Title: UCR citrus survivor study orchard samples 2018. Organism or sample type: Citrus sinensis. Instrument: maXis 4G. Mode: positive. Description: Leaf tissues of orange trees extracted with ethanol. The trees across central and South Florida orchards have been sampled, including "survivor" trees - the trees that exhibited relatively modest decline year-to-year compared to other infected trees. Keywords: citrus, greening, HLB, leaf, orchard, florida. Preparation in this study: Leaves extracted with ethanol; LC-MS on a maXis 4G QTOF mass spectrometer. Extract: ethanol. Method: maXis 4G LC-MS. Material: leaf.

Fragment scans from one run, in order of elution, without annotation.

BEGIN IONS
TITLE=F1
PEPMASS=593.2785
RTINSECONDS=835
237.103 17
307.149 15
390.280 11
402.187 13
419.206 11
446.207 21
460.225 23
492.246 12
533.256 13
537.458 11
590.456 15
591.270 19
591.355 15
593.274 100
END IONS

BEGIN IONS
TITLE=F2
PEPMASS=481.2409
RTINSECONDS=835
111.121 33
123.041 43
137.136 25
193.056 30
194.993 25
195.099 30
223.009 30
235.137 31
237.107 46
251.127 28
311.140 26
479.231 49
479.268 86
481.236 100
END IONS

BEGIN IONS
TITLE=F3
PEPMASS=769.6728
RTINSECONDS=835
164.983 15
179.002 48
180.001 14
180.983 40
181.085 15
194.998 57
195.991 20
198.983 16
210.990 15
213.009 47
228.995 21
253.142 15
767.452 23
769.675 100
END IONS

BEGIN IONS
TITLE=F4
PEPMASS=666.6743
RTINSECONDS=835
115.078 24
250.255 29
251.257 24
264.269 100
265.269 71
268.265 32
278.284 42
300.292 44
475.254 24
485.233 26
537.285 25
607.375 25
664.665 49
666.673 61
END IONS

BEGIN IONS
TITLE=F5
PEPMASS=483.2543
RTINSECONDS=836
117.990 19
123.045 21
137.057 42
146.991 18
181.083 18
195.106 29
197.082 22
205.085 24
225.190 21
237.098 19
421.218 20
481.213 27
481.256 100
483.254 78
END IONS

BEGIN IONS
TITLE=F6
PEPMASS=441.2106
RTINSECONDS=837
123.042 40
136.052 31
181.088 16
209.079 19
251.130 21
255.121 18
311.147 26
325.166 15
351.181 15
365.166 14
383.204 20
439.196 25
439.244 33
441.215 100
END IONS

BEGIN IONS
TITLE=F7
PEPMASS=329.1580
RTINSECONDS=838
123.045 11
137.056 15
138.062 8
203.029 6
239.070 17
255.119 6
263.887 6
271.098 20
285.109 20
286.118 6
297.113 21
298.121 14
327.159 100
329.158 74
END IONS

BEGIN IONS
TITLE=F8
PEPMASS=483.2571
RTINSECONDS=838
123.040 15
137.055 32
195.109 13
210.997 14
237.110 26
267.123 13
277.138 20
283.267 14
311.145 14
369.156 13
443.718 15
480.300 18
481.242 65
483.261 100
END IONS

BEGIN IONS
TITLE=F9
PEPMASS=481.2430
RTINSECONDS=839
125.022 34
193.081 22
225.108 30
229.057 24
236.100 24
328.183 21
335.182 29
351.139 27
355.178 27
379.286 21
479.224 62
479.261 38
479.299 35
481.241 100
END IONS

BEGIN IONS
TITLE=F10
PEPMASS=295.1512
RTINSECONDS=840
109.108 8
113.095 5
123.042 14
139.073 4
195.101 19
223.096 6
235.133 11
235.921 6
237.109 15
248.163 5
293.137 27
293.169 14
293.203 4
295.152 100
END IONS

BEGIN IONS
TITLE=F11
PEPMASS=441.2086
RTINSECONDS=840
123.041 42
137.056 76
139.037 46
179.104 46
181.084 72
193.090 86
235.133 39
237.108 51
238.109 40
267.115 42
311.141 62
439.176 100
439.224 90
439.267 47
END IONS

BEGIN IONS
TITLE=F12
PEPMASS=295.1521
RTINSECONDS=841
123.038 9
151.075 7
177.085 6
179.012 7
179.070 6
193.083 14
205.158 6
215.079 11
235.127 10
237.114 50
271.988 7
293.139 19
293.173 10
295.152 100
END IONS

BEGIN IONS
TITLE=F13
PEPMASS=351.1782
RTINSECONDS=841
100.113 14
144.081 14
181.082 20
193.081 22
209.989 14
223.097 31
235.089 23
263.155 16
293.173 21
349.150 100
349.192 75
349.240 24
349.283 19
351.178 75
END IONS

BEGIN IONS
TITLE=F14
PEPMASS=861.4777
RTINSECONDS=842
123.038 4
270.984 7
286.982 6
329.030 15
503.303 5
583.258 10
584.255 11
605.241 15
606.231 8
840.826 6
857.702 4
858.688 6
858.794 4
861.477 100
END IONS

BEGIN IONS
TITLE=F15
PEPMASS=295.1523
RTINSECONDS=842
97.106 14
120.062 21
141.051 14
158.963 21
177.088 14
179.078 14
195.098 38
235.085 15
235.133 19
237.112 60
261.103 17
293.170 40
293.338 15
295.154 100
END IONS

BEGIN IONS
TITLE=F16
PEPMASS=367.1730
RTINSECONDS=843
97.027 13
123.043 39
125.022 20
137.056 14
138.066 14
164.080 15
187.095 14
211.132 13
237.117 29
293.137 13
365.108 18
365.154 45
365.196 37
367.173 100
END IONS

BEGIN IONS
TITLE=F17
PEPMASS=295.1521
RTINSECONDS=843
107.047 6
123.039 10
137.098 6
158.965 7
177.091 12
179.070 20
181.081 7
195.099 23
235.131 9
237.111 22
259.135 8
293.135 19
293.170 29
295.153 100
END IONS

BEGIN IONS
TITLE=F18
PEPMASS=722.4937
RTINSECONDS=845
327.077 5
383.140 7
439.205 5
495.264 13
551.329 5
663.454 13
664.458 5
685.436 100
686.440 35
END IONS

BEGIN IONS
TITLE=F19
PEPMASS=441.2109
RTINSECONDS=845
121.061 21
123.041 52
139.036 21
209.077 24
225.068 20
237.110 26
253.104 20
255.124 22
262.050 22
352.675 32
389.711 36
403.197 20
439.226 86
441.216 100
END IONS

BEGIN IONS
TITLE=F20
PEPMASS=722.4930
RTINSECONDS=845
383.141 7
439.204 7
495.266 13
496.271 4
551.328 8
607.393 5
663.453 14
664.459 6
685.435 100
686.440 30
END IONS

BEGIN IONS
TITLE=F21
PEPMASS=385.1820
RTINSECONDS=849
123.041 100
137.057 20
169.045 24
179.071 25
181.084 16
197.080 27
198.118 18
211.061 21
253.107 22
255.122 36
257.050 18
338.337 23
383.168 41
383.202 27
END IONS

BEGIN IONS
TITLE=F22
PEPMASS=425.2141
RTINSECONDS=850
123.038 50
137.054 32
153.085 21
181.083 24
195.098 27
211.095 35
251.092 36
255.113 25
295.149 100
363.184 36
365.187 22
421.293 31
423.204 80
423.271 59
END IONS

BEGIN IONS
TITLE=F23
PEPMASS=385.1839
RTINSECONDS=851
93.037 21
121.061 27
123.040 19
167.066 28
169.047 22
179.068 36
181.081 33
254.142 21
255.124 40
256.123 26
315.146 19
383.159 48
383.211 36
385.183 100
END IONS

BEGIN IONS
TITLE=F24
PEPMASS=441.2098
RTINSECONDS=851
83.060 25
121.062 45
123.041 61
163.080 28
165.051 47
177.087 51
181.083 42
195.100 53
255.115 48
311.152 28
351.173 29
439.198 96
439.231 70
441.211 100
END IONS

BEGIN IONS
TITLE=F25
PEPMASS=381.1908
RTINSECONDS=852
123.042 26
165.052 14
177.089 14
197.075 14
257.088 18
263.164 15
313.145 20
321.169 22
323.153 16
349.222 14
379.176 58
379.218 41
379.248 18
381.194 100
END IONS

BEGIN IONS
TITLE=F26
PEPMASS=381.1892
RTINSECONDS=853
95.086 13
101.065 13
123.042 20
137.058 13
168.037 13
209.077 24
273.163 13
275.232 12
313.150 26
314.156 16
321.128 20
379.193 26
379.254 21
381.191 100
END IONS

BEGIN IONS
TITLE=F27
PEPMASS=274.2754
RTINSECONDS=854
88.078 13
97.067 4
106.089 12
123.080 5
133.063 4
151.940 5
172.075 14
201.044 4
202.085 5
203.085 13
232.136 4
256.138 11
256.251 4
274.276 100
END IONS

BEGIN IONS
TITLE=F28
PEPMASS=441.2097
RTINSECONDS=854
123.043 85
125.020 26
137.056 26
153.085 32
181.085 64
193.085 53
209.077 43
237.108 39
251.127 24
311.148 47
385.202 24
439.194 100
439.229 69
439.275 23
END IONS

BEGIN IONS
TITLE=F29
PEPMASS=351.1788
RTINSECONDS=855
113.061 16
166.060 16
179.070 18
193.083 19
219.100 17
221.111 24
235.095 20
245.196 17
291.130 22
349.140 76
349.189 64
349.239 45
349.276 66
351.181 100
END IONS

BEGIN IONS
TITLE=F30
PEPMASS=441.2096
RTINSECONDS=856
81.069 15
83.011 14
97.066 13
123.042 40
124.049 14
139.072 17
177.087 14
209.077 28
311.146 30
438.220 19
439.151 27
439.206 42
439.314 16
441.212 100
END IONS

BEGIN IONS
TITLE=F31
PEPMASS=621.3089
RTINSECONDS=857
223.110 6
251.090 8
258.088 7
293.149 6
385.186 8
447.225 9
460.221 10
461.222 13
473.249 6
505.218 12
561.296 39
593.307 6
619.303 9
621.311 100
END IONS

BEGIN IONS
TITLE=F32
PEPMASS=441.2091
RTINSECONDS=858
123.041 27
137.056 46
165.050 17
177.085 19
181.083 37
183.061 20
197.077 25
237.111 24
311.142 22
311.181 26
327.177 16
353.198 21
439.219 67
441.207 100
END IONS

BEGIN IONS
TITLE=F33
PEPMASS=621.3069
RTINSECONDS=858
209.078 10
245.942 10
254.285 9
315.113 8
365.273 9
433.239 11
446.211 10
447.215 10
461.239 16
461.291 8
561.288 30
588.291 8
619.428 10
621.309 100
END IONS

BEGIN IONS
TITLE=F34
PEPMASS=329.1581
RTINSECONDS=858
125.022 19
153.073 18
166.074 9
239.068 15
241.050 18
253.101 10
255.127 9
271.073 10
271.098 27
285.113 22
286.115 19
288.977 10
327.160 100
329.156 23
END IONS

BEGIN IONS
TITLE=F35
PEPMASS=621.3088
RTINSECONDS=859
123.045 9
207.959 8
367.177 9
431.184 8
445.201 12
460.222 14
461.242 9
506.225 9
533.258 12
561.288 16
618.334 7
619.375 8
619.450 8
621.303 100
END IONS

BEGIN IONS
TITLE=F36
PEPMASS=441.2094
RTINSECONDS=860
121.061 30
123.042 41
125.022 27
177.088 34
181.082 73
197.080 30
209.082 32
221.115 38
237.103 27
251.124 60
267.122 31
379.207 44
439.226 100
441.209 93
END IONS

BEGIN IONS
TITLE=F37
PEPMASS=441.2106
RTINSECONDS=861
123.041 33
137.057 17
177.086 16
195.099 26
197.079 30
209.081 24
251.127 24
255.118 20
311.144 17
365.142 15
439.199 56
439.227 81
439.336 14
441.208 100
END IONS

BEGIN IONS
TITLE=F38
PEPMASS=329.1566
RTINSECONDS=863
101.080 11
122.065 11
137.057 21
169.063 14
175.864 12
196.073 17
197.085 24
239.071 20
241.051 13
271.098 39
285.130 12
286.118 11
327.161 100
329.159 45
END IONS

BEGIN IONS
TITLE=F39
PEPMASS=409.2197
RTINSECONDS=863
163.074 29
177.088 16
195.098 18
209.084 20
237.107 18
251.128 14
281.153 24
293.174 17
335.184 14
335.218 20
407.206 47
407.238 35
407.282 15
409.221 100
END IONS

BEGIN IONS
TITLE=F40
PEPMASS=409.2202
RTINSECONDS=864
153.050 11
183.051 14
193.085 26
195.104 13
207.096 15
292.154 15
293.126 12
320.192 11
351.182 18
397.183 16
407.205 55
407.243 24
407.318 15
409.218 100
END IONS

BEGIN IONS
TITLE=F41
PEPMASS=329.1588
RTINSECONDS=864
95.044 12
123.042 13
137.058 19
165.067 17
216.146 13
217.078 11
239.071 18
241.052 23
255.118 15
271.099 12
297.111 25
327.158 100
327.254 19
329.161 63
END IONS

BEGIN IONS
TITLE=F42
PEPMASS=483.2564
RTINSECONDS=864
123.042 58
137.058 24
195.071 20
223.103 19
237.111 48
237.142 18
249.107 19
295.122 17
295.149 33
311.183 16
355.183 17
391.220 19
481.242 100
483.260 72
END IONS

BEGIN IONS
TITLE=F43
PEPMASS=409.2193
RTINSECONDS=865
179.065 30
191.071 20
236.095 20
237.109 42
279.181 15
311.143 17
319.185 19
335.175 16
349.167 18
351.176 15
351.247 14
407.210 57
407.261 22
409.215 100
END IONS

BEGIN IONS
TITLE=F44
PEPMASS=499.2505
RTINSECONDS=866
123.041 42
137.060 40
167.072 18
181.082 32
211.094 17
235.135 17
251.131 22
277.141 21
295.149 28
309.125 17
309.163 19
367.218 18
497.239 100
499.254 91
END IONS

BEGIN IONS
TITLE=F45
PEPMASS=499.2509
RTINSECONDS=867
137.058 63
158.192 27
165.051 27
181.096 29
193.080 26
197.081 31
235.130 30
237.108 56
239.123 28
251.126 28
369.186 42
423.197 27
497.238 100
497.274 43
END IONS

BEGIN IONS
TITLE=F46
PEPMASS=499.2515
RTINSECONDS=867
123.042 77
126.024 19
178.095 20
195.105 22
208.106 19
237.106 16
253.112 20
293.178 25
311.152 39
367.212 20
393.260 19
497.237 90
497.309 21
499.254 100
END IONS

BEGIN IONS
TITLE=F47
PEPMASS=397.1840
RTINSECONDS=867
109.027 22
123.041 49
181.080 23
209.078 44
223.094 29
253.144 26
264.930 25
293.176 22
307.156 37
395.171 35
395.202 24
395.236 41
395.300 21
397.184 100
END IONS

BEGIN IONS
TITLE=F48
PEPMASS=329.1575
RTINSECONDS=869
121.062 15
123.040 28
137.061 31
182.074 15
202.165 17
218.055 19
240.067 18
243.062 19
253.093 22
255.118 36
271.102 21
285.115 28
327.153 43
329.157 100
END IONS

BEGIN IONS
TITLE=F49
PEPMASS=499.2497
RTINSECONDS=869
109.102 17
123.039 16
223.098 18
255.121 18
272.094 18
296.157 23
307.150 18
309.041 14
337.154 15
418.304 14
496.232 17
496.505 15
497.242 67
499.253 100
END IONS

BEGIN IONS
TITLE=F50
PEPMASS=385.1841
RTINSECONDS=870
93.030 21
121.060 17
123.041 48
137.055 26
170.051 13
183.064 24
197.079 22
237.107 15
255.115 36
271.116 12
311.144 20
383.171 25
383.206 34
385.182 100
END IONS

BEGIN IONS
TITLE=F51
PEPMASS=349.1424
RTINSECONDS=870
111.082 9
119.089 9
123.043 10
149.091 11
153.055 9
165.088 8
182.088 8
235.094 18
237.112 15
291.168 18
294.800 11
347.139 12
347.258 14
349.146 100
END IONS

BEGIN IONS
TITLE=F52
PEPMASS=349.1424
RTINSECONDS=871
123.042 21
193.083 24
222.118 11
223.128 12
263.119 13
281.146 17
283.119 12
291.239 12
293.136 20
331.264 11
347.129 15
347.175 20
347.257 25
349.144 100
END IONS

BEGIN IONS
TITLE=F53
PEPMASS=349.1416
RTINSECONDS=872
97.066 12
194.150 12
203.104 15
209.080 13
221.081 16
249.120 13
263.152 13
283.119 23
291.118 14
292.172 14
331.154 13
347.179 17
347.258 25
349.144 100
END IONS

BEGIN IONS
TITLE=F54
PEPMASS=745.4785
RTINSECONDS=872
148.997 100
295.160 18
381.227 18
466.268 26
483.293 20
603.425 21
619.467 20
620.470 20
728.962 18
743.387 37
743.453 94
743.588 39
743.748 19
745.473 70
END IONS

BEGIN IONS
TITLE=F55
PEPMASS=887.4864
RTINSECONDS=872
263.261 13
329.030 12
405.262 11
537.303 11
569.285 13
627.483 12
635.277 15
854.379 14
883.749 15
883.849 16
884.773 22
884.827 19
885.444 13
887.494 100
END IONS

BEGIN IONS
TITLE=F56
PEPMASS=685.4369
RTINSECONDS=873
85.103 7
195.072 6
221.111 7
226.950 6
236.913 7
330.109 6
421.207 6
453.275 7
682.367 7
682.475 9
683.000 10
683.326 12
683.447 7
685.438 100
END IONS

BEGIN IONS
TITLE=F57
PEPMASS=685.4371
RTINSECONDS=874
123.041 27
158.964 15
216.921 18
261.150 15
280.902 15
420.887 18
516.045 15
682.255 14
682.422 16
682.478 23
682.985 23
683.373 14
683.484 17
685.441 100
END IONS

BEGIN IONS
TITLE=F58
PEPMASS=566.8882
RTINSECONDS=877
90.975 15
100.120 6
158.965 47
226.954 100
251.137 7
294.932 24
306.884 8
309.084 6
321.050 7
339.139 6
362.925 68
430.870 12
430.913 23
564.610 13
END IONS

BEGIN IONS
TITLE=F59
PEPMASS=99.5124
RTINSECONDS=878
76.930 4
78.999 26
79.048 6
79.996 14
84.994 7
87.006 12
88.005 62
89.002 19
93.999 5
97.009 100
98.007 45
END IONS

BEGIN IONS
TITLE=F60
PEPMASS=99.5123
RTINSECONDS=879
79.000 25
88.004 93
89.002 29
96.009 6
97.010 100
98.007 64
END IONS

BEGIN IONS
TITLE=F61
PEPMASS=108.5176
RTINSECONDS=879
74.999 5
77.999 30
80.940 5
83.002 4
85.003 5
86.006 7
87.005 100
88.003 9
96.010 41
98.013 46
105.016 5
END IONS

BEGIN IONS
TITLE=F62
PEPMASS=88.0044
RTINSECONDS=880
77.999 25
78.998 29
84.003 61
85.005 100
86.005 51
88.004 63
END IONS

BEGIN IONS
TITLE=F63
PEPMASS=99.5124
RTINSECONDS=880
78.999 21
79.019 13
79.999 7
83.998 8
87.003 17
88.004 73
88.023 23
89.002 31
93.001 7
96.010 9
97.009 100
97.027 16
98.007 46
END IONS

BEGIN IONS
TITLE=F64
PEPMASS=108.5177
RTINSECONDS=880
77.003 7
77.999 40
82.996 9
85.010 5
86.007 16
87.003 100
88.007 8
95.013 9
96.010 50
97.013 4
98.013 20
END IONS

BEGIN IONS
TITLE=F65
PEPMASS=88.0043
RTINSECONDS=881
78.001 100
84.989 33
85.007 82
86.006 50
88.003 45
END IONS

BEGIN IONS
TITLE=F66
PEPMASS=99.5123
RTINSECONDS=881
78.999 25
79.017 8
83.997 6
87.003 29
88.003 55
89.003 15
96.008 8
97.010 100
97.032 4
98.007 43
END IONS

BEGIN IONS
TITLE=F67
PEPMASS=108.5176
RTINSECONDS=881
77.001 10
77.999 39
78.999 5
81.938 5
82.997 6
86.005 6
87.004 100
88.006 4
95.013 7
96.009 30
97.000 8
98.013 10
99.950 5
END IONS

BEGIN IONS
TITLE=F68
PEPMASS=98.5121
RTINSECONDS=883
77.001 9
78.001 34
78.998 5
82.996 9
87.005 100
88.003 35
88.025 4
95.009 5
96.008 32
97.010 37
END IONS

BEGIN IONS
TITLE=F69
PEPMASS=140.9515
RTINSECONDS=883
90.947 4
95.974 2
97.968 18
102.944 3
108.962 4
110.949 3
113.939 3
113.964 10
126.970 8
128.951 3
128.967 3
130.968 2
131.972 6
140.951 100
END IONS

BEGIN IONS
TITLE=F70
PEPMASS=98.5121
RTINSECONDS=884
77.999 16
78.999 7
82.997 10
87.004 100
88.005 13
95.011 7
96.009 48
97.010 21
END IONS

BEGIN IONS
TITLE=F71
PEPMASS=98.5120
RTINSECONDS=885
77.999 20
87.004 100
88.005 9
96.010 46
97.010 15
END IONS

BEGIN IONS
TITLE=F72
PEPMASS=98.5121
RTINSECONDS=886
78.000 13
82.998 11
87.004 100
88.004 10
96.010 48
97.011 15
END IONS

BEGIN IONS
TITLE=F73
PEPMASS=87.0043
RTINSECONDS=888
77.036 26
78.003 12
82.995 17
87.004 100
END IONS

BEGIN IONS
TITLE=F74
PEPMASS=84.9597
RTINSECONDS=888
84.960 100
END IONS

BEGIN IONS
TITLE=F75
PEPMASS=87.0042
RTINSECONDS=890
75.009 7
77.002 16
77.998 61
81.999 8
84.017 8
85.007 10
87.004 100
END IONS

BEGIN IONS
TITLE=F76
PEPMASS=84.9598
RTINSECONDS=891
79.997 19
84.961 100
END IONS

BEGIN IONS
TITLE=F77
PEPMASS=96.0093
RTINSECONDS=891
77.999 36
82.988 15
86.008 18
87.004 100
93.021 15
96.009 53
END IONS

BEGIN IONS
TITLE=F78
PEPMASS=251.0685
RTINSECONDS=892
84.959 18
129.865 15
153.982 19
165.066 17
188.885 21
189.085 19
195.087 21
204.088 15
205.028 17
208.919 21
209.985 16
229.866 15
231.021 15
251.070 100
END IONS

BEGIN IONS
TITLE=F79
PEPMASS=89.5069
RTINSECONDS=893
77.999 25
82.997 5
87.004 100
END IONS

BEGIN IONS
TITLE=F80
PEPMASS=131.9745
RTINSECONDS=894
80.994 26
86.098 88
88.013 26
90.903 100
94.000 22
97.030 26
99.005 33
106.018 28
109.016 28
113.963 93
116.009 19
121.966 93
122.019 95
131.972 36
END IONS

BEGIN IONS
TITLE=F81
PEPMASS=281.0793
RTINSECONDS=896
113.963 17
141.959 16
173.982 12
188.861 13
198.023 23
200.864 11
213.895 17
216.000 14
216.028 11
224.907 19
238.022 16
256.856 13
259.894 20
281.076 100
END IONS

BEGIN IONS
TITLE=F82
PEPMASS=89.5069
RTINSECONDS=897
77.001 6
77.999 25
81.938 6
82.997 6
86.006 6
87.004 100
END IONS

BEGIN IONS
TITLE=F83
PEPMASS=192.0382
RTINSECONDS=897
113.962 27
121.966 32
132.032 26
146.961 35
160.019 25
162.116 28
162.967 26
164.984 38
167.976 72
169.032 26
180.908 29
185.059 58
190.038 27
192.038 100
END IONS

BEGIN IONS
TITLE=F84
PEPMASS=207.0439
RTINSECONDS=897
84.961 100
125.986 83
128.965 26
141.982 42
143.997 38
168.865 21
172.050 30
176.974 20
185.061 44
186.958 41
193.108 23
196.037 37
200.044 74
202.964 34
END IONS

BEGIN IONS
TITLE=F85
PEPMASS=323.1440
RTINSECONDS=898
121.108 11
155.087 13
157.065 14
164.039 11
183.080 16
185.057 12
200.047 12
213.056 39
241.049 35
255.065 15
274.853 14
281.080 100
282.086 25
299.094 23
END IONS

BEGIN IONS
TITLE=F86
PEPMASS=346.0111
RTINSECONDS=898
147.120 18
178.951 22
180.945 18
186.057 18
203.856 22
213.055 100
243.172 45
244.179 29
264.846 18
291.851 17
304.921 18
306.902 27
317.067 19
324.915 29
END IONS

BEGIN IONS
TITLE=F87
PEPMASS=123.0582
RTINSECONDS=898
81.937 33
84.939 7
84.960 18
90.948 19
97.932 11
98.940 7
99.949 32
100.946 8
109.945 39
111.968 8
113.964 100
115.943 15
117.956 7
123.055 16
END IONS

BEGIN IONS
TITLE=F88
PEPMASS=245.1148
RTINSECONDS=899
77.036 11
84.959 8
115.055 21
131.048 9
157.067 8
187.079 7
189.055 100
210.073 8
228.042 7
229.085 12
230.048 7
243.067 15
243.102 38
245.116 49
END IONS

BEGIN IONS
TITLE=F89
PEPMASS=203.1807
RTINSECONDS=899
115.979 24
116.977 17
128.063 37
128.951 84
129.070 26
146.961 25
153.070 19
157.069 14
159.967 16
160.017 28
160.964 16
172.027 52
185.061 100
203.184 19
END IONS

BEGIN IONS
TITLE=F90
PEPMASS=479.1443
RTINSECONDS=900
251.069 100
252.072 11
269.077 15
END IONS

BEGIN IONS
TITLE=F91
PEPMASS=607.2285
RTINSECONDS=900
243.069 8
243.174 5
290.038 4
345.245 9
346.243 22
349.143 100
350.150 27
407.154 5
531.329 4
567.288 4
END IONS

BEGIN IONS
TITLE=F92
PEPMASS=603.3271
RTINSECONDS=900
125.055 19
213.053 10
214.062 7
243.066 12
243.173 11
246.810 8
261.254 7
281.304 8
345.242 100
346.250 30
349.142 82
374.003 11
536.705 8
567.791 8
END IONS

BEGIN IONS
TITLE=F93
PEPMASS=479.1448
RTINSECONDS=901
213.054 7
251.068 100
252.072 13
269.081 10
END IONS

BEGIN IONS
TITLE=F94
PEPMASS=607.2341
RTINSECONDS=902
213.057 11
243.169 6
281.079 7
345.236 8
346.242 25
349.142 100
350.147 16
388.001 4
END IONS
